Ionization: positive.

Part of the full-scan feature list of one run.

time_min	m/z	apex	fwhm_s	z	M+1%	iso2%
1.93	459.065	2.9e3	4	-	-	-
1.94	617.203	1.7e4	1	1	25	-
1.94	298.115	1.1e4	1	-	-	-
1.94	244.165	6.6e3	2	-	-	-
1.94	396.708	3.4e3	2	2	42	-
1.94	438.741	2.7e3	2	-	-	-
1.94	179.129	2.5e3	2	-	-	-
1.94	385.718	6.1e3	2	2	45	-
1.94	549.279	4.8e3	2	1	27	-
1.94	460.723	2.7e3	2	-	-	-
1.95	459.600	4.8e3	2	2	42	-
1.95	401.214	3.6e3	3	-	-	-
1.95	478.573	3.2e3	3	-	-	-
1.95	587.620	2.9e3	2	-	-	-
1.95	440.964	2.8e3	2	-	-	-
1.95	441.218	2.8e3	2	-	-	-
1.95	308.688	2.5e3	2	2	50	-
1.96	392.712	4.7e3	2	-	-	-
1.96	480.259	3.8e3	2	-	-	-
1.96	381.721	2.9e3	2	2	57	-
1.96	262.083	1.5e4	2	-	-	-
1.96	451.601	3.4e3	2	-	-	-
1.97	136.062	1.7e4	3	-	-	-
1.97	350.218	4.9e3	2	-	-	-
1.97	282.569	4.7e3	3	-	-	-
1.97	398.178	3.9e3	2	2	38	-
1.97	526.183	7.9e3	2	-	-	-
1.97	574.131	6.3e3	2	1	23	-
1.97	510.214	4.9e3	3	-	-	-
1.97	255.605	3.9e3	2	-	-	-
1.97	176.067	3.2e3	2	-	-	-
1.97	359.189	2.8e3	2	-	-	-
1.97	306.542	2.6e3	2	-	-	-
1.98	305.085	1.0e4	2	1	13	-
1.98	236.070	6.5e3	6	-	-	-
1.98	552.735	4.1e3	3	2	54	-
1.98	328.695	7.0e3	2	-	-	-
1.98	282.119	5.3e3	2	-	-	-
1.98	523.226	3.9e3	2	2	67	-
1.99	265.080	8.4e3	3	-	-	-
1.99	534.215	6.0e3	2	2	47	-
1.99	509.219	5.0e3	2	2	44	-
1.99	256.174	3.0e3	2	-	-	-
1.99	576.302	2.5e3	2	2	56	-
1.99	430.739	4.8e3	2	-	-	-
1.99	195.961	3.3e3	7	-	-	-
2.00	368.144	2.8e3	3	-	-	-
2.00	236.073	7.0e3	22	-	-	-
2.00	308.956	3.1e3	25	-	-	-
2.00	427.751	2.7e3	2	2	50	-
2.00	438.742	2.7e3	2	-	-	-
2.01	546.804	2.6e3	2	2	53	-
2.01	364.874	1.2e4	2	3	50	-
2.01	238.153	2.7e3	3	-	-	-
2.02	280.099	9.6e3	1	-	-	-
2.02	88.023	8.2e3	2	-	-	-
2.02	188.917	7.3e3	1	-	-	-
2.02	100.112	5.8e3	1	-	-	-
2.02	77.038	5.7e3	1	-	-	-
2.02	199.191	3.6e3	3	-	-	-
2.02	250.939	3.4e3	2	-	-	-
2.02	86.096	3.4e3	3	-	-	-
2.02	361.869	2.7e3	2	-	-	-
2.02	257.979	1.4e4	11	-	-	-
2.02	381.701	4.8e3	2	2	34	-
2.02	236.992	3.2e3	4	-	-	-
2.02	252.110	2.9e3	4	-	-	-
2.02	339.069	2.6e3	76	-	-	-
2.03	202.014	6.8e3	10	-	-	-
2.03	182.985	3.4e3	81	-	-	-
2.04	532.263	3.2e3	3	2	53	-
2.04	470.703	2.8e3	2	-	-	-
2.04	279.092	7.0e3	1	-	-	-
2.04	239.966	6.6e3	9	-	-	-
2.04	427.226	4.2e3	2	2	49	-
2.04	282.907	3.1e3	4	-	-	-
2.05	258.130	4.0e3	3	-	-	-
2.06	247.128	1.1e4	2	1	11	-
2.06	255.598	8.4e3	2	2	23	-
2.06	273.061	7.6e3	2	-	-	-
2.06	137.047	6.4e3	2	-	-	-
2.06	201.124	3.6e3	3	-	-	-
2.06	311.123	2.8e3	2	-	-	-
2.07	446.909	2.7e3	2	3	64	-
2.07	258.979	2.5e3	11	-	-	-
2.07	295.126	7.4e3	2	-	-	-
2.07	279.096	7.1e3	2	-	-	-
2.07	276.181	3.0e3	2	-	-	-
2.07	572.768	2.8e3	3	-	-	-
2.08	395.905	5.0e3	2	3	64	-
2.08	468.744	2.5e3	2	-	-	-
2.08	318.167	7.9e3	2	2	33	-
2.08	340.149	3.2e3	2	-	-	-
2.08	255.006	2.6e3	4	-	-	-
2.09	272.933	6.4e3	2	-	-	-
2.09	239.966	6.4e3	1	-	-	-
2.10	278.030	2.5e3	5	-	-	-
2.10	398.143	3.0e3	2	-	-	-
2.11	276.075	7.7e3	2	-	-	-
2.11	236.992	3.2e3	2	-	-	-
2.11	218.974	2.8e3	2	-	-	-
2.11	383.026	2.7e3	2	-	-	-
2.11	233.077	2.7e3	2	-	-	-
2.11	442.779	2.6e3	2	-	-	-
2.11	317.102	8.4e3	2	-	-	-
2.11	299.091	8.1e3	2	-	-	-
2.11	150.050	6.7e3	2	2	13	-
2.11	138.542	5.5e3	2	-	-	-
2.11	129.536	4.4e3	2	-	-	-
2.11	388.021	3.8e3	3	-	-	-
2.11	195.124	3.1e3	2	-	-	-
2.11	348.170	2.5e3	2	-	-	-
2.12	376.173	2.4e3	2	-	-	-
2.12	216.086	2.4e3	4	-	-	-
2.14	252.074	6.9e3	2	-	-	-
2.14	281.151	3.9e3	2	-	-	-
2.14	282.903	3.3e3	7	-	-	-
2.15	300.689	2.9e3	2	2	38	-
2.15	241.999	2.8e3	10	-	-	-
2.15	425.685	2.6e3	3	-	-	-
2.15	139.018	1.5e4	135	-	-	-
2.15	450.263	9.6e3	2	2	53	-
2.15	201.123	6.3e3	2	-	-	-
2.15	413.202	5.7e3	2	2	45	-
2.15	402.211	4.5e3	3	2	42	-
2.15	803.413	4.3e3	2	1	45	-
2.15	466.682	2.9e3	2	-	-	-
2.16	461.252	3.0e3	2	2	56	-
2.16	495.056	2.5e3	2	-	-	-
2.16	223.109	6.2e3	2	-	-	-
2.17	635.805	8.4e3	2	2	61	-
2.17	624.815	4.3e3	2	2	57	-
2.17	424.541	3.2e3	2	-	-	-
2.17	416.882	2.5e3	2	3	57	-
2.17	275.987	2.5e3	6	-	-	-
2.17	431.534	1.7e4	2	3	65	-
2.17	220.023	6.1e3	8	-	-	-
2.17	646.793	3.8e3	2	1	27	-
2.18	185.023	1.5e4	66	-	-	-
2.18	257.979	1.2e4	46	-	-	-
2.18	220.026	6.5e3	4	-	-	-
2.18	482.886	3.0e3	2	-	-	-
2.18	406.233	3.7e3	2	3	54	-
2.19	230.889	3.2e3	60	-	-	-
2.19	258.979	2.7e3	20	-	-	-
2.19	612.815	2.5e3	2	2	72	-
2.20	408.886	8.3e3	2	3	64	-
2.20	378.213	4.5e3	3	2	38	-
2.20	343.125	2.5e3	2	2	39	-
2.20	457.538	2.4e3	2	-	-	-
2.20	207.113	1.3e4	2	1	14	-
2.20	239.966	7.9e3	4	1	19	-
2.20	201.044	3.1e3	2	-	-	-
2.21	274.965	4.8e3	19	-	-	-
2.21	239.969	7.5e3	8	-	-	-
2.22	432.702	3.3e3	3	2	52	-
2.22	218.977	3.0e3	6	-	-	-
2.22	417.244	1.4e4	2	1	20	-
2.22	297.168	6.7e3	2	2	39	-
2.22	482.759	5.1e3	2	-	-	-
2.22	403.558	3.2e3	2	-	-	-
2.22	325.919	2.7e3	19	-	-	-
2.22	320.126	2.5e3	2	-	-	-
2.23	263.928	2.6e3	23	-	-	-
2.23	365.212	9.5e3	3	2	43	-
2.23	527.250	3.8e3	3	3	66	-
2.24	485.357	4.0e3	2	-	-	-
2.25	621.761	5.4e3	2	2	63	-
2.25	588.788	3.9e3	2	2	64	-
2.25	420.259	2.8e3	2	-	-	-
2.25	241.995	2.7e3	3	-	-	-
2.26	427.180	2.8e3	2	-	-	-
2.27	229.155	1.4e4	2	-	-	-
2.27	270.191	5.7e3	3	-	-	-
2.27	391.562	3.2e3	3	-	-	-
2.27	213.116	2.5e3	4	-	-	-
2.27	118.123	7.3e3	22	-	-	-
2.27	449.728	5.6e3	2	2	53	-
2.27	545.284	3.9e3	3	1	36	-
2.27	282.907	3.7e3	9	-	-	-
2.27	304.177	3.0e3	2	-	-	-
2.28	272.936	7.9e3	11	-	-	-
2.28	460.721	6.1e3	3	2	48	-
2.28	282.903	3.6e3	7	-	-	-
2.28	454.740	3.3e3	2	-	-	-
2.28	241.999	2.8e3	6	-	-	-
2.28	475.753	2.7e3	3	-	-	-
2.29	462.266	5.1e3	2	3	71	-
2.29	529.289	4.9e3	3	3	88	-
2.30	239.149	9.5e3	3	-	-	-
2.30	230.141	5.1e3	3	-	-	-
2.30	201.110	4.5e3	3	-	-	-
2.30	271.916	4.2e3	27	-	-	-
2.30	424.250	3.5e3	3	3	68	-
2.30	607.747	3.3e3	2	2	55	-
2.30	277.107	3.0e3	3	-	-	-
2.30	362.018	3.0e3	3	-	-	-
2.30	446.505	2.5e3	3	-	-	-
2.30	320.079	9.8e3	3	1	14	-
2.30	202.014	7.5e3	111	-	-	-
